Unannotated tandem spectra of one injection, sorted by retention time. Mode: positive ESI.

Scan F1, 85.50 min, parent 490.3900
100.1123, 100
123.0031, 4
126.0601, 4
195.0345, 5
261.7628, 3
334.7473, 3
342.7124, 4
408.2288, 4
411.4208, 4
472.4190, 6

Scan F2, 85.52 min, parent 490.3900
391.2134, 94
430.3622, 50
431.3797, 22
432.2736, 26
445.4077, 20
449.9785, 42
454.4749, 29
455.4063, 29
472.4029, 100
473.4111, 98

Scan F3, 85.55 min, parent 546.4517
447.3072, 100
461.4394, 3
488.4653, 3
511.2785, 3
528.3145, 17
529.3868, 30

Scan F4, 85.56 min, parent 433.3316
85.1144, 31
127.0840, 53
141.0830, 63
275.0304, 100
289.1039, 88
293.1036, 29
307.1572, 23
320.8722, 55
322.8903, 44
415.3344, 21

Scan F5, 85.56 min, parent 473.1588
100.1124, 6
103.0755, 14
116.9681, 14
123.0422, 5
195.0358, 100
237.0828, 37
267.1192, 7
296.9442, 9
361.1569, 12
417.2189, 20

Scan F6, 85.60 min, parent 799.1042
184.0403, 25
429.0506, 24
738.9142, 23
739.6462, 83
740.7188, 53
741.6154, 21
755.4645, 33
763.5294, 16
780.8313, 74
781.8015, 100

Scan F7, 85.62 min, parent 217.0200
154.9893, 28
157.0516, 57
158.0618, 11
173.0713, 51
175.1366, 12
175.9368, 35
185.1637, 9
189.1089, 13
199.0188, 100
200.0690, 16

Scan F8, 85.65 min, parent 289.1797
107.1313, 28
114.0664, 10
191.2108, 20
205.1184, 15
228.2554, 29
229.0605, 81
231.2055, 14
245.1549, 20
271.1109, 100
272.0968, 35

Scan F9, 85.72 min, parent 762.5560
100.1123, 100
184.0734, 95
185.0770, 4
495.2669, 7
551.3284, 15
607.3915, 10

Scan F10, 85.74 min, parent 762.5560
184.0204, 20
607.4894, 7
663.5090, 100
702.6603, 3
744.9564, 6

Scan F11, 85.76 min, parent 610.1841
149.0449, 16
221.0843, 24
239.0949, 14
281.0514, 14
283.2633, 10
285.0098, 29
299.0619, 19
355.0699, 100
400.9847, 11
415.0372, 10

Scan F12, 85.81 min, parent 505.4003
373.2652, 10
417.2078, 11
431.3023, 10
445.4073, 41
447.2867, 37
461.4214, 11
469.5109, 11
487.3457, 100
488.3715, 18
497.1342, 25

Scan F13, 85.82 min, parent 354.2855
103.0782, 100
175.0720, 70
337.2292, 31

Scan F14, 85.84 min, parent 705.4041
100.1117, 5
123.0416, 5
181.0833, 6
184.0732, 45
195.0997, 6
197.0766, 5
259.0649, 100
453.2213, 9
469.3287, 33
579.3595, 13

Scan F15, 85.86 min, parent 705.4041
184.0212, 4
258.9685, 62
469.3149, 100
579.3868, 10
617.4977, 5
631.2870, 6
645.5428, 14
647.4382, 5
686.9244, 7
687.6547, 18

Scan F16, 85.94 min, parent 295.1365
123.0928, 7
137.1271, 6
149.1311, 7
221.2105, 5
235.1633, 15
237.0824, 100
238.0317, 7
249.2578, 7
259.2477, 10
277.1812, 81

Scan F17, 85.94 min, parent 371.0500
116.9683, 15
195.0362, 100
268.9502, 9
310.9973, 10
329.0079, 12
353.0441, 4

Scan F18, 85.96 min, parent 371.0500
128.9301, 30
146.9603, 28
194.9361, 22
241.0984, 26
259.0753, 97
294.9987, 11
311.0172, 15
328.9305, 100
353.1638, 45
355.0341, 63

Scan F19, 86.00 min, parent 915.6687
469.3255, 100
855.8694, 5
897.0376, 6
897.8174, 11
898.6339, 3

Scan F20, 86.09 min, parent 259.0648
147.0450, 18
156.9167, 29
171.1302, 14
199.1446, 17
201.1625, 22
203.1677, 19
213.1749, 28
217.1053, 70
241.1145, 100
242.1510, 42

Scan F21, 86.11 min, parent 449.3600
99.1188, 25
141.0439, 72
142.0491, 61
289.0182, 38
290.1047, 93
291.1044, 100
308.1576, 23
309.2228, 41
389.2731, 26
431.3754, 75

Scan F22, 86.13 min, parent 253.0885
123.1037, 4
168.9106, 7
179.1237, 6
192.9828, 15
195.0430, 18
197.0923, 4
207.1127, 7
210.9500, 100
217.1443, 8
235.1096, 62

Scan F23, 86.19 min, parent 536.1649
149.0449, 57
167.0554, 11
221.0842, 11
281.0513, 73
299.0620, 100
344.9764, 21
359.0287, 15
415.0369, 44
417.8574, 16
476.8708, 16

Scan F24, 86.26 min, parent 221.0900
102.9526, 3
104.9683, 9
116.9684, 6
118.9840, 77
132.9996, 5
160.9270, 2
161.0309, 49
179.0415, 17
221.0881, 100

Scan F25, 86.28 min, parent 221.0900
137.1413, 13
161.1036, 53
163.0943, 31
165.0895, 11
175.1450, 22
177.1422, 14
179.0839, 15
193.1992, 16
203.1841, 100
204.1081, 11

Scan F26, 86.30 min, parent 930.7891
594.5856, 27
631.7177, 18
768.6284, 23
828.9471, 16
856.8002, 23
870.7260, 76
872.7092, 30
895.0220, 21
912.9725, 100
913.9847, 15

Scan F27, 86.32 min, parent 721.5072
100.1118, 7
107.0417, 5
184.0731, 100
185.0771, 11
207.8559, 5
413.1529, 4
469.9717, 5
614.5079, 5
620.9287, 5
635.3108, 5

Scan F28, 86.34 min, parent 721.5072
184.0243, 29
533.4425, 15
559.4719, 13
591.5244, 17
633.4514, 36
647.4810, 24
661.3843, 63
663.4297, 27
703.4521, 100
704.5142, 21

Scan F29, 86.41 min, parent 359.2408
123.0935, 18
211.0271, 28
253.0868, 16
271.1006, 38
299.0591, 41
314.3529, 24
317.2516, 19
323.1540, 18
341.2403, 100
342.3055, 51

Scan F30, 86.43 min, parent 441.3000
269.1801, 26
283.2493, 35
309.1678, 23
311.1350, 22
315.1962, 44
367.3033, 23
381.2627, 59
383.2767, 18
423.3034, 100
424.2973, 55

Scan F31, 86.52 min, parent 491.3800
403.3889, 17
417.2978, 13
431.4419, 32
433.1508, 20
435.2258, 16
450.0343, 12
455.3571, 12
473.3941, 100
474.3679, 18
482.9865, 11

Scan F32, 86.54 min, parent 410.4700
100.1208, 7
217.0161, 100
323.3057, 8
350.3088, 31
351.2621, 9
352.2751, 11
365.3224, 7
369.1929, 13
392.3008, 91
393.2812, 46

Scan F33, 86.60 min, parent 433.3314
85.0941, 30
127.0848, 63
141.0989, 65
275.0894, 94
289.1030, 100
293.1839, 31
307.1772, 20
320.9272, 52
322.9710, 47
415.3511, 20

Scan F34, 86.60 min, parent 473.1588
103.0755, 13
116.9679, 17
123.0418, 9
195.0359, 100
237.0830, 35
255.1201, 9
267.1203, 11
296.9417, 11
361.1563, 13
417.2191, 18

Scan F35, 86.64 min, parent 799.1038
184.0922, 19
605.2777, 16
711.6487, 29
738.6119, 17
739.5867, 100
740.7041, 35
741.7073, 21
755.7935, 29
780.8248, 69
781.7332, 96

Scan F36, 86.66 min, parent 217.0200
111.1130, 15
154.9818, 41
157.0917, 94
158.0458, 19
161.0668, 30
173.1089, 93
175.9858, 54
183.2214, 11
189.2440, 17
199.1593, 100

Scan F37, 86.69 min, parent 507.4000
419.3176, 7
447.2783, 23
448.3626, 11
449.3342, 17
450.0257, 23
461.4174, 15
462.3477, 83
471.4937, 10
489.4248, 100
490.5242, 10

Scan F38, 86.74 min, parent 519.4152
255.1158, 12
313.1921, 10
445.4014, 13
457.5334, 11
459.4426, 24
461.3171, 21
483.4850, 12
501.4515, 100
502.3722, 27
503.3975, 13

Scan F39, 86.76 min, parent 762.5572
100.1122, 100
184.0732, 99
185.0770, 4
495.2659, 8
551.3276, 14
607.3906, 12
663.4529, 4

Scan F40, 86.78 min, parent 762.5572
184.0356, 17
607.4471, 10
663.5031, 100
702.6313, 6
744.7374, 7
745.7332, 4

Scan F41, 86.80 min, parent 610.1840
149.0450, 15
221.0843, 26
239.0948, 15
281.0513, 12
283.2635, 10
285.0098, 31
299.0619, 21
355.0699, 100
400.9851, 11
415.0365, 9

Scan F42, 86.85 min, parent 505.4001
417.2908, 16
445.3488, 28
446.3655, 11
447.2811, 26
459.5141, 10
460.3309, 11
486.7324, 11
487.4077, 100
488.3054, 28
497.1368, 23

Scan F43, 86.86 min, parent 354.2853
103.0529, 100
175.0639, 68
337.2792, 31

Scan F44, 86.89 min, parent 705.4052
123.0421, 9
181.0842, 6
184.0731, 48
228.0662, 4
259.0649, 100
295.1479, 4
453.2175, 7
469.3286, 23
479.1574, 4
579.3589, 10

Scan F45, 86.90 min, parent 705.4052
184.0449, 5
258.9833, 58
469.3237, 100
579.3579, 8
631.5162, 5
645.5396, 14
687.0251, 4
687.7390, 17

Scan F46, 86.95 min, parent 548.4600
305.1334, 15
306.1619, 15
449.4222, 33
475.3805, 18
488.4373, 20
489.3139, 19
490.3625, 26
512.5621, 17
530.4592, 100
531.4630, 43

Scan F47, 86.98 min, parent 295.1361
123.0720, 10
177.1638, 7
179.0898, 6
221.2269, 9
235.1487, 16
237.0603, 100
253.2479, 8
259.2300, 8
277.2234, 90
278.1858, 7

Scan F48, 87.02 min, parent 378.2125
111.0937, 13
122.9881, 20
248.0595, 14
318.1665, 23
320.1624, 16
333.2943, 13
343.2878, 20
359.2879, 13
360.2355, 100
361.1198, 54

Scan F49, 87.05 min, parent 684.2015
149.0450, 51
221.0842, 42
225.0430, 47
239.0945, 20
281.0511, 16
285.0097, 43
299.0615, 21
341.0179, 67
355.0704, 21
359.0287, 100

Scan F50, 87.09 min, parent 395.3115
109.0755, 9
123.0991, 11
151.0600, 16
235.1859, 9
307.1636, 11
335.1930, 40
337.1977, 11
359.4105, 22
377.2996, 100
378.2999, 18

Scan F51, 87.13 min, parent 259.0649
135.1249, 17
157.0092, 34
171.1645, 19
185.2199, 13
199.1584, 37
201.2340, 17
215.1983, 13
216.9503, 66
241.1214, 100
242.1559, 58

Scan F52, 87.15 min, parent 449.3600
85.0805, 26
99.0719, 21
141.0645, 76
142.0820, 62
289.1806, 40
290.1925, 97
291.1507, 100
309.1966, 40
389.2993, 31
431.3849, 77

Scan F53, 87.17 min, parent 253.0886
168.9630, 8
193.0185, 12
194.8869, 17
197.1515, 7
207.1764, 4
210.2038, 5
210.9608, 100
217.1696, 9
235.1309, 57
236.1777, 4

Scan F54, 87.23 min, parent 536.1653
149.0449, 54
167.0554, 12
221.0844, 12
281.0513, 76
299.0620, 100
344.9766, 24
359.0286, 14
415.0370, 43
417.8575, 18
476.8709, 16

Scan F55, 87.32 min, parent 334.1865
101.0797, 32
109.0873, 23
113.1149, 30
115.0672, 28
148.9790, 30
169.0151, 35
171.0291, 28
274.2206, 33
316.1626, 90
317.1575, 100

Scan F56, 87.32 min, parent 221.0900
102.9526, 1
104.9682, 3
116.9681, 3
118.9838, 33
132.9994, 2
160.9265, 2
161.0307, 28
179.0413, 9
221.0880, 100

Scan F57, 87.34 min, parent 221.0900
125.1402, 7
137.0385, 8
161.0708, 35
163.1292, 12
165.1627, 7
175.1956, 14
177.1557, 6
180.1342, 7
203.2543, 100
204.2152, 6

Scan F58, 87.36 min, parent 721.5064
100.1124, 5
123.0417, 7
137.0560, 5
146.9817, 6
184.0732, 100
185.0780, 13
253.1441, 5
258.1656, 5
302.7994, 5
627.4778, 5

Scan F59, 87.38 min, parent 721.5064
184.0563, 24
485.2902, 19
533.4828, 19
575.5652, 17
591.3950, 18
647.5510, 27
661.5720, 80
663.1566, 20
702.9171, 21
703.6060, 100

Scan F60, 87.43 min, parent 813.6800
183.9992, 100
628.6636, 21
725.6461, 4
753.8019, 8
754.6758, 6
755.6729, 4
756.6144, 5
795.1149, 6
795.7653, 52
796.7092, 5

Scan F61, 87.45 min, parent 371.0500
129.0211, 29
146.9792, 28
195.0286, 26
241.0139, 30
259.1071, 86
310.9350, 19
328.9599, 100
352.2271, 15
353.1931, 43
355.0270, 78

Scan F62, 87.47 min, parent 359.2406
123.0088, 11
271.1774, 15
285.1574, 9
299.1976, 16
313.2620, 9
314.2766, 13
317.1816, 9
341.2702, 62
342.1638, 24
359.2374, 100

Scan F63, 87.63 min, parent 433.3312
98.9844, 100
149.0234, 40
208.9529, 10
210.9501, 16
238.9993, 3

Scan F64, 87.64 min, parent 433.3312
85.0715, 26
127.0485, 57
141.0520, 60
275.0479, 100
289.0407, 92
293.0994, 28
307.1285, 22
320.8883, 50
322.8750, 36
415.3080, 20

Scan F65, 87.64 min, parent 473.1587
103.0754, 17
116.9681, 16
195.0361, 100
209.0777, 7
237.0830, 35
255.1195, 8
267.1206, 13
296.9427, 9
361.1589, 9
417.2197, 20

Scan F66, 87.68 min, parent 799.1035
411.1597, 17
605.2367, 15
657.6310, 18
699.9574, 14
738.5166, 27
739.6237, 100
740.6566, 67
763.1202, 15
780.8772, 45
781.7709, 93

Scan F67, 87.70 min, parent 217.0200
155.0229, 55
157.0410, 100
157.9435, 40
173.1522, 93
175.1197, 26
175.9810, 94
185.0998, 36
189.2080, 21
199.0457, 99
200.0759, 30

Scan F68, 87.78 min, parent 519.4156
255.1848, 15
313.2028, 14
431.4587, 17
445.4009, 16
459.3694, 31
461.4138, 29
473.3980, 12
501.5041, 100
502.4254, 25
503.1703, 14

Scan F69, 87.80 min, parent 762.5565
100.1123, 100
184.0734, 91
185.0770, 4
495.2669, 8
551.3279, 15
607.3913, 11
663.4533, 3

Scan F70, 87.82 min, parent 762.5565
183.9868, 19
607.6042, 10
663.5082, 100
702.6240, 4
744.7235, 6
745.7190, 6

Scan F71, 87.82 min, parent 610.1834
149.0449, 50
221.0843, 53
239.0949, 29
281.0513, 32
283.2635, 25
285.0099, 100
299.0619, 47
344.9766, 18
355.0700, 91
400.9846, 28

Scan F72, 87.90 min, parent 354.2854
103.0468, 100
175.0080, 72
336.2978, 7
337.2001, 33

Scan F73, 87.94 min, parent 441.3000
253.1688, 18
269.1252, 26
283.1563, 25
309.1718, 21
311.1719, 30
367.2135, 32
381.2048, 50
383.1787, 27
423.3159, 100
424.3389, 42

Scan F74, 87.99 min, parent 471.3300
209.0728, 27
270.1963, 41
271.2130, 42
281.1505, 24
341.0487, 25
383.1782, 24
397.2268, 27
411.2338, 32
453.3278, 100
454.2378, 34

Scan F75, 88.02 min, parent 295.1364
123.0837, 9
207.0927, 6
221.1603, 4
235.1057, 14
237.1050, 100
249.2520, 8
253.1880, 4
259.1576, 10
277.1904, 78
278.1508, 7

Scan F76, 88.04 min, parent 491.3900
392.3384, 7
403.3337, 17
417.2266, 9
429.4463, 10
431.3103, 31
433.3731, 16
435.2237, 14
445.4060, 11
473.3955, 100
474.3440, 16

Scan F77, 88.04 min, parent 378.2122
97.0655, 68
99.0441, 34
101.0593, 42
123.0808, 74
123.1166, 34
164.1079, 43
278.9732, 34
319.1866, 36
360.2170, 38
360.2865, 100

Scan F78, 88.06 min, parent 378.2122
97.0906, 13
99.0710, 11
248.1175, 11
318.1221, 22
319.0684, 19
320.1173, 23
343.2448, 17
359.3585, 19
360.2570, 100
361.1641, 67

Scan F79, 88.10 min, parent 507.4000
419.4609, 9
447.3553, 18
448.3506, 13
449.4020, 15
450.0599, 14
461.4657, 11
462.3904, 100
471.4965, 10
489.3679, 93
490.3152, 14

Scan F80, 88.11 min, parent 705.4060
123.0421, 10
137.0578, 6
181.0838, 8
184.0734, 50
237.1105, 9
259.0654, 100
453.2157, 12
469.3295, 31
512.8939, 6
579.3631, 11

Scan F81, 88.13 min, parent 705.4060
184.1427, 5
259.0400, 59
469.3894, 100
470.1122, 6
579.4794, 8
631.5290, 6
645.5757, 14
647.0984, 5
687.0298, 5
687.6445, 15

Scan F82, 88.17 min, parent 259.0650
156.9450, 24
199.1811, 57
200.1976, 11
213.1397, 21
217.0620, 97
222.8498, 25
227.1977, 13
231.1443, 16
241.1699, 100
242.1417, 41

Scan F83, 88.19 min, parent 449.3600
85.0564, 34
141.0586, 81
142.0637, 78
289.0618, 44
290.0989, 97
291.0782, 100
308.1958, 28
309.2504, 37
389.2833, 34
431.2642, 96

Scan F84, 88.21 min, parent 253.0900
151.1626, 3
168.9733, 6
179.0301, 5
193.0196, 10
195.0385, 16
207.1836, 6
211.0139, 100
217.1658, 15
235.1666, 51
236.1150, 7

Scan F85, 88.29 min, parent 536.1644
149.0450, 57
167.0555, 13
221.0846, 12
281.0515, 75
299.0622, 100
344.9766, 23
359.0294, 14
415.0371, 44
417.8578, 17
476.8708, 16

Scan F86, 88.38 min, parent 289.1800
106.0602, 42
107.1393, 19
149.1674, 10
205.1746, 13
207.0904, 14
229.0962, 79
229.9975, 11
247.1723, 19
271.1328, 100
272.0670, 52

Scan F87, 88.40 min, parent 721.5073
100.1125, 8
123.0413, 11
181.0829, 8
184.0737, 100
185.0774, 14
195.1004, 7
255.1210, 8
342.3380, 7
383.0763, 6
595.3116, 10

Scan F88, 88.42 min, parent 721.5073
184.1643, 21
533.4988, 16
589.5404, 15
591.2590, 19
633.6360, 17
647.3755, 24
661.4080, 82
663.6902, 18
703.5243, 100
704.5756, 19

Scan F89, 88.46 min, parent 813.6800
183.9453, 100
628.5894, 14
673.5978, 4
728.5079, 4
753.6594, 8
754.6899, 9
755.8408, 7
777.7487, 4
795.6740, 39
796.6472, 5

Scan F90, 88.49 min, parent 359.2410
123.0750, 23
137.0121, 18
211.1492, 33
271.1628, 45
285.0916, 24
299.1022, 45
303.2192, 25
317.0893, 27
341.1803, 100
342.1421, 70

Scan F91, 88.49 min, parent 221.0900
102.9525, 1
104.9681, 4
116.9681, 2
118.9838, 33
132.9994, 2
160.9268, 1
161.0307, 28
179.0413, 8
221.0880, 100

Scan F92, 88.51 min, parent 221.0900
147.1491, 8
161.0015, 28
163.0963, 13
164.1600, 6
165.1451, 7
175.1416, 12
179.0594, 16
193.1199, 17
203.0928, 100
204.1409, 6

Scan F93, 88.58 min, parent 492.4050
433.3040, 5
447.3546, 14
448.3555, 100
475.3933, 15

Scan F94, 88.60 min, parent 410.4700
216.9718, 100
350.3612, 22
351.2526, 10
352.2884, 15
365.2341, 11
369.2106, 12
374.3559, 11
375.3033, 10
392.3025, 90
393.2528, 38

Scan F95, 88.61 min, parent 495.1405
217.0182, 4
259.0650, 100
327.0784, 18
383.1408, 35
439.2033, 26

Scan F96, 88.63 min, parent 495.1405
258.9814, 100
435.2477, 4
439.1638, 24
477.3107, 6

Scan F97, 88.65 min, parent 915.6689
469.3547, 100
855.8328, 5
896.9761, 5
897.8220, 13
898.7189, 4

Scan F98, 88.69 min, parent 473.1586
103.0755, 15
116.9681, 17
181.0838, 8
195.0361, 100
237.0831, 35
255.1208, 8
267.1205, 8
296.9423, 11
361.1577, 14
417.2195, 15

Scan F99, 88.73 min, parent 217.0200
129.1452, 17
155.1970, 42
157.1004, 64
158.1384, 25
161.1889, 10
173.1458, 62
175.1556, 21
176.0435, 61
199.1153, 100
200.1882, 18

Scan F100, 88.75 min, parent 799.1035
184.0131, 22
737.9188, 23
739.0377, 21
739.7291, 100
740.7211, 55
741.7617, 22
755.6055, 31
763.8795, 22
780.9476, 56
781.7689, 80

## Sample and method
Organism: Mus musculus
Acquired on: LTQ Orbitrap Velos
Study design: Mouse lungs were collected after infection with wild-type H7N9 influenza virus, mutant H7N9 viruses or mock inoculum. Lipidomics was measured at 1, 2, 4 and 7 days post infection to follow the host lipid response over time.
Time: 4 days
Material: lung
Method: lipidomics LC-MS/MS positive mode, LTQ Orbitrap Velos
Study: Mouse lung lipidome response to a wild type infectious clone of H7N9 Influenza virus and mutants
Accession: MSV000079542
